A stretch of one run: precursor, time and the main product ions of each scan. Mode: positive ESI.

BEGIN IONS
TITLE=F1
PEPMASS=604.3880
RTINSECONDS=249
87.0407 20
89.0576 60
124.0807 41
133.0854 73
177.1123 40
188.1058 37
199.1331 100
301.1483 18
551.3513 25
604.3900 39
END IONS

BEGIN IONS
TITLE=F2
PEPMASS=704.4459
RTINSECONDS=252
89.0634 9
133.0835 8
229.1441 100
230.1424 22
239.1262 8
273.1704 23
317.1942 15
361.2274 10
687.4169 8
704.4481 91
END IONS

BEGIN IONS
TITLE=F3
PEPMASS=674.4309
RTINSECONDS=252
89.0601 14
133.0857 12
155.1005 5
177.1140 9
199.1329 100
200.1338 5
221.1440 6
229.1432 11
639.4014 14
674.4359 89
END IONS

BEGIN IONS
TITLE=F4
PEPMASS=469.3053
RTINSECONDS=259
89.0609 8
123.0829 7
143.1076 100
144.1067 13
166.0919 6
189.1652 9
195.1329 6
277.1035 6
415.3241 6
469.3072 19
END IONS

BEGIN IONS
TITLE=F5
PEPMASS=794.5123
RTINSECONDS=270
133.0863 9
143.1079 100
144.1128 9
265.1652 10
385.0851 10
595.8837 8
618.9736 9
791.0170 10
791.2753 14
794.5076 81
END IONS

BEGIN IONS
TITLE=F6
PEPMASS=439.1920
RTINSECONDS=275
95.0487 6
140.0665 7
177.1282 8
199.1158 5
225.1852 8
259.1216 5
319.1527 4
319.9230 4
379.1758 21
439.1970 100
END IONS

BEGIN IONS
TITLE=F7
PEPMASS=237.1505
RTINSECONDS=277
115.0537 41
135.1208 77
140.0423 39
150.1280 33
159.1183 35
177.0557 33
177.1309 40
207.0172 35
225.0807 36
237.1470 100
END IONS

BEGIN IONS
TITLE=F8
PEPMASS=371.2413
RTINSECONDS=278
135.1191 7
159.1201 13
177.1290 26
237.1454 50
247.9332 9
253.9248 8
329.1932 16
364.3587 8
369.1993 22
371.2390 100
END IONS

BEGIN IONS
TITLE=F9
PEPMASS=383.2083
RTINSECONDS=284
121.1031 6
205.0930 7
261.1415 10
265.1704 6
321.1213 7
321.1682 20
322.1650 7
322.1996 7
381.1880 100
383.2055 18
END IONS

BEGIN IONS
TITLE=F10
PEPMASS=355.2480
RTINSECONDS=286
135.1237 6
159.1159 8
185.0121 5
195.1172 5
221.8811 6
255.2051 6
295.1501 10
329.9698 6
353.1601 5
355.2456 100
END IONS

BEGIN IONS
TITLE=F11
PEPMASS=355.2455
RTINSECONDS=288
102.9548 9
119.0847 9
157.1508 7
172.1450 10
185.1352 8
212.1564 9
291.9680 7
321.1998 7
353.1166 8
355.2440 100
END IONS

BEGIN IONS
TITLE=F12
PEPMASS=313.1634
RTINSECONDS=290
113.0990 6
149.1340 7
239.0947 6
243.2182 5
255.1555 7
268.0170 9
271.1890 6
297.2436 6
311.0906 5
313.1643 100
END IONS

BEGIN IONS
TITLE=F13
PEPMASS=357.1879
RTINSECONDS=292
83.0836 3
95.0837 4
109.0676 3
127.1083 5
135.1134 4
209.7891 5
269.2038 5
314.1676 5
355.2495 5
357.1871 100
END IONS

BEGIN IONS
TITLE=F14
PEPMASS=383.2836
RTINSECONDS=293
171.1384 100
172.1421 14
365.2539 15
END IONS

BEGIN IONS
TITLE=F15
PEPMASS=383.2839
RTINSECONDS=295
171.1381 100
172.1412 11
365.2534 12
END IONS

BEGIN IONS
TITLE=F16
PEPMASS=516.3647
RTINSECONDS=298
89.0595 3
133.0856 4
171.1383 100
172.1419 11
497.3320 18
498.3362 4
514.3592 21
END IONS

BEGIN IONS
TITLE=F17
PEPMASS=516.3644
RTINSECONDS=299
89.0590 4
133.0855 5
171.1382 100
172.1416 12
497.3329 19
498.3360 4
514.3586 21
END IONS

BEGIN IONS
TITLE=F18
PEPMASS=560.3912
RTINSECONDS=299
89.0591 5
133.0859 5
171.1382 100
172.1419 11
541.3588 17
542.3611 5
558.3854 37
END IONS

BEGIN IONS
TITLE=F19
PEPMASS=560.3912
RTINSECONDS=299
89.0592 4
133.0858 5
171.1383 100
172.1420 11
541.3588 23
542.3615 7
558.3856 52
560.3920 4
END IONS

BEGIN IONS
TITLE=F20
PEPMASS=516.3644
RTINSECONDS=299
89.0591 4
133.0862 4
171.1384 100
172.1418 11
497.3328 18
498.3353 4
514.3595 21
END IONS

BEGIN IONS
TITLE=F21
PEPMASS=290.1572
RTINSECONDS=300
161.0672 6
163.0269 5
171.1346 14
174.0737 9
189.0401 6
227.1135 4
233.0703 8
251.0815 9
277.0950 7
290.1579 100
END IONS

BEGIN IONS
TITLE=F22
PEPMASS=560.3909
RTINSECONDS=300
89.0589 5
133.0858 6
171.1382 100
172.1418 12
541.3589 23
542.3615 7
558.3853 52
560.3910 3
END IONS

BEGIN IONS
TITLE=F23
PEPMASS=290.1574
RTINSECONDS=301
152.0546 5
163.0262 10
171.1387 21
174.0712 8
205.0925 8
207.0542 7
227.1088 5
251.0812 17
277.0973 7
290.1586 100
END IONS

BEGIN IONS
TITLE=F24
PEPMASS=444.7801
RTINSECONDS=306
89.0584 14
127.1094 7
133.0849 9
171.1375 100
172.1408 10
177.1112 5
429.1141 7
END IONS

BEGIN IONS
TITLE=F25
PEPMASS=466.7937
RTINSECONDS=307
89.0585 8
133.0838 6
171.1140 5
171.1391 100
172.1402 9
177.1117 4
317.7029 4
347.1800 4
407.1954 5
455.8034 6
END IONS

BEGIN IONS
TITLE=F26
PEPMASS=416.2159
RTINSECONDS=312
119.0850 100
120.0876 11
133.0663 3
135.0802 14
221.1534 5
391.1469 9
409.1632 5
416.2117 3
END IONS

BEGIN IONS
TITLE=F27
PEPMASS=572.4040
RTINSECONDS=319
89.0579 7
133.0856 16
145.0997 8
185.1541 100
353.7101 7
555.3732 23
569.2999 8
569.3535 11
570.3022 9
572.3997 36
END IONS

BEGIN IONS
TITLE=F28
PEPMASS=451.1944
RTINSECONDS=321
277.0040 27
387.1510 21
405.1576 100
406.1639 44
423.1754 99
426.1443 57
428.1732 52
444.1451 27
446.1939 25
447.1617 17
END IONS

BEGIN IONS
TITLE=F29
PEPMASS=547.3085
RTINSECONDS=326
87.0451 3
89.0606 3
160.1161 3
171.1368 4
172.1409 3
175.1517 4
331.2175 3
351.2224 5
411.2373 5
547.3091 100
END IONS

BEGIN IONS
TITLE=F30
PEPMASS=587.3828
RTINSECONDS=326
89.0578 4
171.1384 100
172.1416 10
306.0703 3
309.1877 3
333.2177 3
347.2191 4
587.3815 16
END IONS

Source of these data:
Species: Homo sapiens
MS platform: maXis
Preparation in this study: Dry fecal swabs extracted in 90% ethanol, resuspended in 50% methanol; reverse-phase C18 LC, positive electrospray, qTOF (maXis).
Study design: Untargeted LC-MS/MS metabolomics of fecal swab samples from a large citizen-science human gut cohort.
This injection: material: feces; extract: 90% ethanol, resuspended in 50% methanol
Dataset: AmericanGut3K dataset
